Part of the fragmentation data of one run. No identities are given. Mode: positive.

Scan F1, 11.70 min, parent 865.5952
big peaks (>20%) | 865.5955, 723.4922, 862.6055, 179.1156, 175.1334, 781.5255, 665.4467, 651.4260, 117.0896, 863.5861, 861.5977, 549.3579, 482.3168, 621.4159, 709.4675, 767.5141, 491.3200, 233.1729, 825.5529, 371.2373, 795.5422, 863.8349, 863.3346, 511.3337, 115.0769, 839.5671, 157.1198, 505.3304

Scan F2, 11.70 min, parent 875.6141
big peaks (>20%) | 175.1298, 607.3995, 873.6057, 117.0909, 709.4722, 839.5629, 233.1760, 447.2919, 563.3771, 621.4088, 591.3829, 679.4589, 505.3322, 97.0644, 737.4987, 179.1139, 504.3319, 186.1174, 591.9034, 723.4855, 562.3616, 753.4914, 651.4376, 161.1180, 173.1172, 511.3534, 533.3426, 157.1212

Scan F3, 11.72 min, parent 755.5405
big peaks (>20%) | 755.5443
mid-size peaks (5-20%) | 269.2462, 709.4676
small peaks (<5%) | 685.4326, 751.5879, 753.5373, 723.4915, 607.4001, 307.2647, 224.1504, 461.2934, 598.3905, 598.8906, 161.1186, 679.4595, 431.2916, 117.0893, 751.5226, 532.8278, 453.7941, 753.6205, 613.4014, 548.8448, 683.4771, 277.2176, 491.3147, 157.1222, 752.6459

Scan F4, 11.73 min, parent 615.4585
big peaks (>20%) | 615.4607, 612.4958, 574.4216, 575.4219, 613.4981
mid-size peaks (5-20%) | 612.2480
small peaks (<5%) | 543.3797, 109.0717, 520.4797

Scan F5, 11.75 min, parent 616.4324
big peaks (>20%) | 616.4332
mid-size peaks (5-20%) | 574.4211, 613.4991, 614.5057, 575.4252
small peaks (<5%) | 543.3842, 576.4169, 420.2796, 351.1603, 374.2859, 544.3746, 386.2954, 612.4869

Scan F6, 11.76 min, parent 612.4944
big peaks (>20%) | 612.4971, 574.4229
mid-size peaks (5-20%) | 543.3757, 255.2299, 420.2801, 609.5143
small peaks (<5%) | 474.4380

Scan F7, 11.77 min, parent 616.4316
big peaks (>20%) | 616.4321, 574.4196
mid-size peaks (5-20%) | 575.4226, 613.4955, 614.4946, 420.2723
small peaks (<5%) | 543.3786, 277.1790, 576.4164, 544.3807, 614.7534, 421.2808, 387.2955, 577.4393, 386.2865, 612.4844, 215.1431

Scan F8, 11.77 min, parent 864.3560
big peaks (>20%) | 861.6049, 862.6072, 709.4761, 563.3702, 233.1740, 665.4412, 781.5256, 579.3520, 505.3362, 723.4858, 117.0904, 389.2523, 607.4072, 864.3469, 540.3564, 549.3591, 839.5673, 447.2896, 115.0741, 642.4207, 724.4903, 175.1313, 860.3531, 620.9019
mid-size peaks (5-20%) | 491.3178, 460.3019, 795.5424, 593.3888

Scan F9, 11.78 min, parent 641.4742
big peaks (>20%) | 641.4749
mid-size peaks (5-20%) | 638.4192, 639.4191
small peaks (<5%) | 639.5040, 576.4927, 574.4797, 529.3481, 290.2243

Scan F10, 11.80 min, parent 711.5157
big peaks (>20%) | 711.5145
small peaks (<5%) | 664.4518, 663.4506, 495.2648, 708.5671, 708.5027, 133.0839, 307.2637, 549.3632, 606.4077, 157.1219, 439.2043, 599.4047, 496.2639, 679.4562, 269.2503, 709.5760, 551.3245, 709.5016, 117.0907, 228.1512, 526.3620, 535.3254, 707.5772, 161.1166, 709.4049, 593.3826

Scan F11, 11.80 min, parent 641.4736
big peaks (>20%) | 641.4728
mid-size peaks (5-20%) | 638.4125, 639.4153

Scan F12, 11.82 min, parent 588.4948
big peaks (>20%) | 588.4949, 585.4464
mid-size peaks (5-20%) | 586.4576, 572.4978, 105.0744, 475.3768
small peaks (<5%) | 145.1048, 257.2244, 288.2690

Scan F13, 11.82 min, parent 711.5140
big peaks (>20%) | 711.5140
mid-size peaks (5-20%) | 495.2695, 663.4577, 709.4998, 707.5797, 506.3415, 708.5068, 269.2442
small peaks (<5%) | 147.1007, 233.1740, 115.0764, 367.2023, 117.0918, 278.9290, 708.5758, 175.1335, 665.4370, 709.5883, 505.3381, 496.2633, 664.4479, 607.3911, 331.2094, 97.0666, 552.3237, 440.2133, 439.2094, 433.2870

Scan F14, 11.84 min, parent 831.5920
big peaks (>20%) | 831.5925
mid-size peaks (5-20%) | 563.3682, 723.4811, 621.4152, 447.2907, 830.0634, 295.2639, 679.4584, 665.4452, 781.5273, 828.6393, 795.5474, 829.5766, 117.0895, 549.3558, 113.0565, 829.0681, 709.4712, 737.5018, 491.3204, 161.1154, 829.3260, 626.4261, 173.1164, 607.4003, 548.3500, 143.1087, 175.1350

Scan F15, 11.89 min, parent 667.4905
big peaks (>20%) | 667.4901
mid-size peaks (5-20%) | 629.3708, 630.3776, 517.4659
small peaks (<5%) | 664.4496, 269.2444, 665.5381, 179.1222, 555.3787, 664.5298, 665.4618, 600.4930, 602.4387, 601.4318, 228.0981

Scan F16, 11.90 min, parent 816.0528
big peaks (>20%) | 587.4610, 535.3224, 812.6147, 621.4111, 175.1331, 813.6259, 607.3943, 115.0766, 389.2522, 723.4939, 679.4558, 505.3408, 735.4838, 813.5596, 131.0694, 588.4741, 447.2931, 492.3155, 795.5374, 161.1193, 540.3422, 219.1257, 563.3790, 208.1388, 233.1692, 152.1156, 737.4966, 324.2215

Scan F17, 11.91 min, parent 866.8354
big peaks (>20%) | 866.8372, 549.3613, 607.4037, 864.3543, 864.6157, 117.0910, 709.4753, 665.4453, 447.2865, 433.2806, 491.3173, 737.5007
mid-size peaks (5-20%) | 173.1166, 562.3603, 563.3771, 175.1313, 587.2117, 179.1157, 863.5823, 826.5569, 666.4480, 651.4283, 586.2025, 482.3088, 839.5673, 767.5152, 505.3340, 781.5299

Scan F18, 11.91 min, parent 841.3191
big peaks (>20%) | 841.3213, 621.4174, 839.5811, 607.4066, 447.2899, 563.3785, 505.3311, 549.3678
mid-size peaks (5-20%) | 737.5057, 709.4742, 839.3427, 838.8453, 837.6091, 665.4467, 115.0749, 511.3366, 679.4569, 518.3449, 99.0804, 576.3783, 233.1738, 826.5530, 175.1319, 540.3550, 491.3204, 569.3834, 768.5132, 825.5623

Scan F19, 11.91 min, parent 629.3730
big peaks (>20%) | 629.3731
small peaks (<5%) | 497.2688, 627.4518, 626.4690, 609.4005, 498.2672, 225.0724

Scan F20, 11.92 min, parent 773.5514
big peaks (>20%) | 491.2974, 773.5518, 492.3020
mid-size peaks (5-20%) | 166.0966, 165.1127, 549.3615, 111.0914, 723.4785, 493.3093, 433.2750, 482.3189, 505.3354, 709.4700, 389.2623, 607.4016, 771.5804, 157.1191, 770.5626, 642.4255, 331.2135, 497.3110, 533.8569, 277.1843, 770.6072, 273.1746, 577.3672, 613.9064, 540.3724

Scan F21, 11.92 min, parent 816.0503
big peaks (>20%) | 535.3231, 117.0897, 813.6213, 816.0538, 173.1165, 723.4791, 781.5264, 157.1240, 491.3193, 607.3929, 175.1318, 584.3801, 563.3757, 208.1377, 549.3596, 737.5005, 665.4404, 447.2885, 812.6202, 813.5674, 375.2354, 811.5445, 813.3390, 813.8105, 433.2859, 605.3886, 679.4561, 429.2901

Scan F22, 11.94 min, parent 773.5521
big peaks (>20%) | 491.2996, 773.5524, 492.3022, 166.0965
mid-size peaks (5-20%) | 165.1124, 665.4393, 165.1378, 549.3607, 164.1205, 679.4642, 167.0993, 626.4247, 433.2838, 111.0911, 447.2908, 723.4844, 607.4059, 493.3021, 753.4990, 489.8310, 737.5033, 771.5740, 110.0710, 546.8646, 590.3891, 163.1012, 109.0783, 505.3351

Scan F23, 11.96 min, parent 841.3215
big peaks (>20%) | 841.3278, 117.0900
mid-size peaks (5-20%) | 679.4621, 839.1030, 621.4224, 549.3642, 839.5771, 607.4072, 723.4857, 505.3386, 563.3779, 233.1770, 781.5252, 838.5889, 598.3978, 737.4969, 651.4247, 838.8365, 143.1086, 389.2502, 665.4467, 622.4212, 518.8467, 709.4660, 569.3775, 175.1352, 161.1165, 431.2784

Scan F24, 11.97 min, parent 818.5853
big peaks (>20%) | 818.5865, 535.3252, 815.8004, 816.0585, 665.4409, 117.0917, 815.5564, 816.3091
mid-size peaks (5-20%) | 115.0767, 816.5538, 723.4893, 536.3307, 804.7938, 156.1129, 685.4481, 511.3326, 173.1189, 805.0548, 175.1300, 447.2966, 709.4777, 510.3318, 815.6893, 97.0667, 657.4393, 804.5630, 259.1693, 564.3752

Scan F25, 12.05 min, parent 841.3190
big peaks (>20%) | 841.3209, 665.4419, 175.1352, 621.4185, 839.5810
mid-size peaks (5-20%) | 723.4871, 839.0894, 447.2944, 804.7835, 117.0890, 781.5228, 533.3514, 679.4579, 607.4016, 173.1191, 505.3320, 710.4708, 563.3742, 825.5524, 738.5033, 838.8489, 737.5101, 569.3796, 584.3834, 161.1174, 569.8797, 608.4072, 433.2770

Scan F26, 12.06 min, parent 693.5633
big peaks (>20%) | 693.5616
mid-size peaks (5-20%) | 295.2621, 199.0954, 175.1342
small peaks (<5%) | 691.4921, 549.3631, 626.5100, 663.4581, 691.4470, 447.2945, 690.5532, 505.3362, 563.3799, 619.4127, 259.1125, 678.4524, 389.2509, 460.3082, 524.3463, 621.4371, 569.8749, 287.1851, 666.4745, 591.3884, 482.3081

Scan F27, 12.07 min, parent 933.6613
big peaks (>20%) | 933.6641
mid-size peaks (5-20%) | 309.2785, 929.7095, 310.2816, 930.7106
small peaks (<5%) | 268.1121, 709.4641, 931.5779, 277.2160, 266.1778, 928.6960, 389.2546, 324.2272, 931.7059, 278.2173, 173.1178, 233.1885, 371.2405, 511.3368, 700.4661, 754.5049, 867.5728, 565.2385, 628.4327, 914.8525, 614.4312, 333.2192, 607.2618

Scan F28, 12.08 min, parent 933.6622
big peaks (>20%) | 933.6641
mid-size peaks (5-20%) | 309.2790, 310.2815, 929.7078, 930.7154
small peaks (<5%) | 277.2124, 175.1303, 931.7000, 233.1877, 311.2840, 869.5785, 491.3127, 665.4442, 709.4722, 929.8992, 928.7083, 892.8704, 883.5909, 679.4432, 117.0909, 595.2454, 754.4851, 707.4584, 795.5444, 928.8810, 511.3278, 231.1512, 651.4259

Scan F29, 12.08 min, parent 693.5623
big peaks (>20%) | 693.5618
mid-size peaks (5-20%) | 558.4858, 685.4684, 651.4248, 389.2499, 627.4955, 626.5087, 621.4243
small peaks (<5%) | 480.3431, 517.4542, 219.1561, 691.5359, 155.0742, 558.1447, 666.4364, 387.2298, 115.0762, 607.4015, 297.2835, 547.3731, 266.1773, 690.4733, 580.8978, 524.3305, 175.1376, 518.4689

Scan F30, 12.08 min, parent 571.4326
big peaks (>20%) | 571.4322
mid-size peaks (5-20%) | 515.3718, 516.3718, 499.3485
small peaks (<5%) | 569.4492, 500.3433, 568.4469

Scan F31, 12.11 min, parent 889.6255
big peaks (>20%) | 889.6376
mid-size peaks (5-20%) | 723.4868, 825.5564, 887.5692, 885.6860, 179.1163, 885.5556, 839.5660, 607.4058, 482.3153, 310.2807, 233.1781, 811.5443, 782.5280, 309.2767, 826.5583, 389.2506, 175.1337, 665.4438, 447.2905, 117.0892, 795.5345, 147.1006, 737.4979, 608.4082, 150.0939, 781.5294, 883.6082

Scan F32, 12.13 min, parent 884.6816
big peaks (>20%) | 309.2791, 884.6813, 310.2819
mid-size peaks (5-20%) | 233.1897, 277.2168
small peaks (<5%) | 165.0891, 665.4420, 175.1298, 311.2863, 121.0670, 825.5543, 117.0929, 781.5275, 767.5085, 505.3379, 147.0815, 209.1174, 723.4869

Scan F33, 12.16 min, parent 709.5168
big peaks (>20%) | 124.0872
mid-size peaks (5-20%) | 123.0918, 125.1100, 125.0875, 586.4366, 126.0840, 283.2630, 588.4304, 495.2652
small peaks (<5%) | 663.4490, 587.4490, 706.6220, 475.3168, 474.3126, 126.1027, 551.3199, 418.2449, 664.4609, 707.5690, 666.4429, 215.1266, 331.2083

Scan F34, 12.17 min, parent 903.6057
big peaks (>20%) | 607.2551, 901.5509, 625.2611, 598.8940, 575.2615, 621.4083, 161.1159, 899.6395, 117.0902, 901.8685, 591.2626, 608.2571, 826.5651, 157.1004, 825.5474, 695.4586, 624.2601, 547.3560, 661.2969, 677.4376, 593.3880, 607.4033, 885.5478, 679.4587, 179.1178, 520.2437
mid-size peaks (5-20%) | 504.3310, 665.4440

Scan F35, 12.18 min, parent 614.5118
big peaks (>20%) | 614.5127
mid-size peaks (5-20%) | 362.2294, 247.1297
small peaks (<5%) | 472.3773, 363.2335, 246.1474, 393.2924, 611.4505, 473.3792, 610.4200, 558.4514, 597.4568, 474.3785, 485.4027

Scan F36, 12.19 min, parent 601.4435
big peaks (>20%) | 601.4431
mid-size peaks (5-20%) | 347.2189, 488.3789, 599.4659, 161.1319, 487.3771, 487.4354, 474.3141, 586.4401, 175.0738
small peaks (<5%) | 95.0873

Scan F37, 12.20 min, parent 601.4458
big peaks (>20%) | 601.4457
mid-size peaks (5-20%) | 347.2205, 487.3766, 175.0712, 147.1188, 583.4302, 599.4543
small peaks (<5%) | 221.1241, 587.4395, 393.3065

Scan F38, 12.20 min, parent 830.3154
big peaks (>20%) | 830.3160, 826.6440, 607.4006, 179.1144, 723.4849, 827.6435, 175.1319, 117.0908, 563.3773, 767.5153, 166.0992, 827.0522, 679.4622, 781.5370, 621.4135, 491.3265, 622.4214, 157.1049, 175.1004, 576.8939, 161.1207, 649.9279, 735.4798, 447.2873, 828.6410, 505.3382, 737.5051, 155.1067

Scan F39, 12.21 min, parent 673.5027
big peaks (>20%) | 673.5039
mid-size peaks (5-20%) | 671.5468, 611.4586, 163.0366, 511.3712, 671.3563, 142.9430, 629.3791, 446.2959, 593.5392
small peaks (<5%) | 389.2502, 630.3856, 419.2732, 615.3334, 474.3110, 257.1544, 549.3592, 671.4846, 670.5356

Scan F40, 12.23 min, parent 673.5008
big peaks (>20%) | 673.5016
mid-size peaks (5-20%) | 629.3708, 671.4871, 671.5298, 445.2910, 670.4702
small peaks (<5%) | 631.3825, 283.2597, 616.3292, 615.3319, 391.3320, 602.5093, 419.2774, 505.3312, 670.6143

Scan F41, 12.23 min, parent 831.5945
big peaks (>20%) | 831.5961
mid-size peaks (5-20%) | 723.4898, 621.4255, 563.3815, 767.5149, 679.4606, 505.3383, 607.4034, 665.4442, 233.1730, 244.1657, 489.3179, 173.1178, 724.4937, 680.4650, 460.3020, 829.5768, 830.0687, 825.5551, 331.2102, 549.3633, 828.6551, 115.0748, 389.2540, 447.2906, 627.4258, 597.3821, 709.4743

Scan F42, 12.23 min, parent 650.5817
big peaks (>20%) | 608.4207, 609.4276
mid-size peaks (5-20%) | 647.4789, 610.4340, 592.5329, 648.4889, 650.5822, 423.3106, 585.4485

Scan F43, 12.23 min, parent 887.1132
big peaks (>20%) | 309.2783, 884.6832, 310.2813
mid-size peaks (5-20%) | 175.1336, 277.2142, 751.5369, 613.3963, 621.4208, 611.2464, 161.1153, 563.3682, 665.4432, 117.0918, 781.5331, 885.5483, 883.6058, 147.1015, 173.1165, 593.3834, 723.4801, 223.1459, 431.2679, 505.3359, 839.5695, 549.3618, 679.4598, 620.8929, 518.3354

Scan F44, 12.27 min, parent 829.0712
big peaks (>20%) | 723.4850, 829.0719, 447.2909, 175.1316, 563.3776, 827.0578, 607.4030, 826.5554, 826.8151, 795.5436, 233.1726, 117.0913, 737.4963, 505.3358, 826.6382, 679.4544, 825.5529, 491.3156, 621.4166, 604.3887, 166.0958, 724.4911, 827.3075, 547.3549, 506.3276, 115.0754, 823.6119, 781.5232

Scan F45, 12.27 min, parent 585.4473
big peaks (>20%) | 585.4484
mid-size peaks (5-20%) | 418.2524, 363.1939
small peaks (<5%) | 474.3123, 530.3719, 193.1572, 529.3887, 457.3842, 362.1856, 583.4248, 427.2498, 513.3722

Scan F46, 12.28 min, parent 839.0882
big peaks (>20%) | 309.2789
mid-size peaks (5-20%) | 310.2812, 277.2160, 233.1885, 447.2888
small peaks (<5%) | 186.1249, 175.1344, 737.4968, 679.4614, 781.5282, 621.4177, 491.3181, 505.3332, 563.3702, 562.3718, 165.0906, 389.2498, 723.4891, 608.4064, 665.4446, 117.0914, 767.5143, 671.4316, 782.5262, 837.5719, 311.2904, 576.8937, 709.4645

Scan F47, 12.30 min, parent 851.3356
big peaks (>20%) | 847.6163, 848.6159, 846.6127
mid-size peaks (5-20%) | 781.5273, 115.0757, 723.4985, 219.1551, 849.6209, 117.0896, 665.4463, 233.1735, 679.4629, 549.3597, 175.1317, 839.5649, 540.8511, 563.3726, 607.3975, 796.5447, 562.3625, 608.4069, 231.1597, 709.4691, 830.5676, 649.9161, 621.4241, 678.4360, 366.2321

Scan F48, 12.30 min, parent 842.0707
big peaks (>20%) | 309.2791, 310.2820
mid-size peaks (5-20%) | 840.3316, 277.2162, 840.0837, 842.0652
small peaks (<5%) | 233.1869, 839.8267, 549.3608, 117.0912, 781.5253, 353.3056, 563.3738, 679.4534, 838.8378, 165.0914, 505.3286, 175.1309, 321.2412, 607.4046, 460.2993, 767.5073, 836.0937, 278.2183, 723.4978, 313.1967, 547.3636, 665.4448

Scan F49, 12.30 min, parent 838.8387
big peaks (>20%) | 309.2790
mid-size peaks (5-20%) | 310.2821, 277.2160
small peaks (<5%) | 838.8432, 353.3026, 233.1866, 723.4820, 665.4457, 389.2527, 549.3635, 607.4007, 447.2872, 177.1174, 621.4136, 651.4232, 563.3727, 768.5098, 219.1593, 117.0903, 781.5250, 215.1444, 709.4661, 767.5126, 679.4633, 165.0891, 186.1233, 794.5225, 143.1088

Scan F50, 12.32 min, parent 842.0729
big peaks (>20%) | 309.2801, 310.2817
mid-size peaks (5-20%) | 277.2189, 607.4012, 840.0861, 842.0820, 840.5715, 839.5723
small peaks (<5%) | 117.0909, 840.3309, 679.4589, 505.3335, 175.1307, 311.2864, 621.4166, 447.2932, 233.1876, 191.1028, 723.4914, 839.8320, 564.3833, 608.4176, 549.3604, 737.5093, 115.0751, 665.4417, 133.0858, 165.0936

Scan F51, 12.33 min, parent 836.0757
big peaks (>20%) | 309.2788, 175.1324, 277.2141
mid-size peaks (5-20%) | 665.4489, 117.0909, 233.1812, 505.3317, 833.5939, 608.4117, 723.4925, 219.1599, 832.6141, 447.2872, 679.4656, 547.3666, 549.3696, 781.5320, 424.2685, 467.3118, 621.4148, 353.3045, 299.1927, 173.1171, 651.4260, 147.1034, 186.1254, 825.5629, 768.5203

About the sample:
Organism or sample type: Cyanobacteria
Acquired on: maXis
Data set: Cyanobacteria Plate 32 33 34
